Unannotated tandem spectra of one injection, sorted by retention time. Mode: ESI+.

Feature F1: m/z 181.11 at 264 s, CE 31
123.06 -> 10
132.37 -> 55
133.15 -> 604
134.13 -> 1000
135.11 -> 255
136.16 -> 19
148.92 -> 281
152.08 -> 17
153.15 -> 14
161.00 -> 24
162.00 -> 48
163.07 -> 112
164.05 -> 20

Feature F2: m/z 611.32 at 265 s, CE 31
199.05 -> 87
221.14 -> 183
229.53 -> 149
243.00 -> 154
251.60 -> 173
265.08 -> 76
270.88 -> 74
273.51 -> 218
285.44 -> 104
291.13 -> 105
295.48 -> 113
300.17 -> 104
305.81 -> 139
317.55 -> 76
320.49 -> 178
335.11 -> 153
344.12 -> 66
349.81 -> 107
364.58 -> 93
379.15 -> 106
511.31 -> 75
540.56 -> 67
570.34 -> 64
576.21 -> 141
590.84 -> 185
593.28 -> 64
599.05 -> 69
599.76 -> 1000

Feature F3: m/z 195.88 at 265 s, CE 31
89.03 -> 15
133.07 -> 13
134.15 -> 15
135.19 -> 18
137.01 -> 12
149.13 -> 20
150.19 -> 19
151.10 -> 48
153.02 -> 13
154.16 -> 23
163.88 -> 1000
167.08 -> 29
168.18 -> 20
177.08 -> 73
178.09 -> 80
179.12 -> 29

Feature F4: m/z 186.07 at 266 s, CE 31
97.17 -> 25
109.22 -> 28
110.11 -> 625
111.17 -> 68
123.06 -> 114
125.06 -> 65
126.03 -> 65
127.12 -> 31
129.13 -> 31
138.14 -> 34
139.11 -> 150
140.22 -> 77
141.15 -> 65
142.07 -> 26
143.07 -> 84
149.17 -> 104
150.25 -> 30
151.20 -> 58
153.08 -> 155
154.02 -> 89
155.07 -> 43
157.10 -> 142
158.17 -> 129
159.09 -> 29
167.07 -> 1000
168.29 -> 424
169.04 -> 538
170.03 -> 81

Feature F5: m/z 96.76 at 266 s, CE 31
55.10 -> 701
67.18 -> 73
69.15 -> 1000
79.06 -> 895
81.23 -> 11
97.14 -> 107

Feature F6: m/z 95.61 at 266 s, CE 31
63.25 -> 96
67.27 -> 1000
68.03 -> 181
80.08 -> 190
95.24 -> 97

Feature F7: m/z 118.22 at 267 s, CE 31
72.12 -> 1000
85.07 -> 10
100.06 -> 14

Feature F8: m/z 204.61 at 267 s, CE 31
60.22 -> 70
121.11 -> 19
126.14 -> 41
143.16 -> 24
144.13 -> 28
145.18 -> 36
148.22 -> 18
149.06 -> 37
154.10 -> 22
157.08 -> 24
158.07 -> 56
159.15 -> 69
160.02 -> 62
161.00 -> 455
162.07 -> 29
163.18 -> 25
168.10 -> 46
168.99 -> 124
170.04 -> 121
171.94 -> 155
173.09 -> 104
176.33 -> 49
177.16 -> 64
178.97 -> 83
186.08 -> 799
187.06 -> 1000
188.12 -> 47
204.98 -> 17

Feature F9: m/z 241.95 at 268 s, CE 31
225.13 -> 1000

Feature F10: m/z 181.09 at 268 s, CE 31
121.20 -> 10
123.11 -> 12
132.21 -> 36
133.15 -> 637
134.12 -> 1000
135.13 -> 249
136.14 -> 15
138.09 -> 11
148.98 -> 180
152.16 -> 17
153.05 -> 11
161.05 -> 23
162.06 -> 48
163.07 -> 92
164.05 -> 13

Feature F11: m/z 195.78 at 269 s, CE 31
79.15 -> 15
89.05 -> 42
91.09 -> 49
97.14 -> 24
105.14 -> 94
107.18 -> 17
123.15 -> 14
133.18 -> 51
134.26 -> 28
135.16 -> 42
136.10 -> 22
137.07 -> 50
138.12 -> 22
139.08 -> 26
149.18 -> 56
151.05 -> 851
152.12 -> 82
153.14 -> 29
154.13 -> 74
159.17 -> 15
163.12 -> 393
164.09 -> 1000
167.10 -> 82
168.21 -> 69
177.07 -> 270
178.07 -> 186
179.10 -> 45
181.93 -> 13

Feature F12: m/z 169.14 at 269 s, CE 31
95.18 -> 13
107.19 -> 37
109.21 -> 41
111.23 -> 13
123.05 -> 112
124.06 -> 20
125.03 -> 28
126.19 -> 13
133.22 -> 11
136.95 -> 456
140.16 -> 25
141.12 -> 249
150.09 -> 859
151.08 -> 1000
152.06 -> 49
154.99 -> 13

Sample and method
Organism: Rattus norvegicus
Acquired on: Thermo Q Exactive Orbitrap
Sample: method: positive mode, reversed phase C18-PFP; material: brain tissue; chromatography: Reversed phase; ACE Excel 2 C18-PFP (100 x 2.1mm, 2um)
Data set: Cocaine administration and withdrawal
Repository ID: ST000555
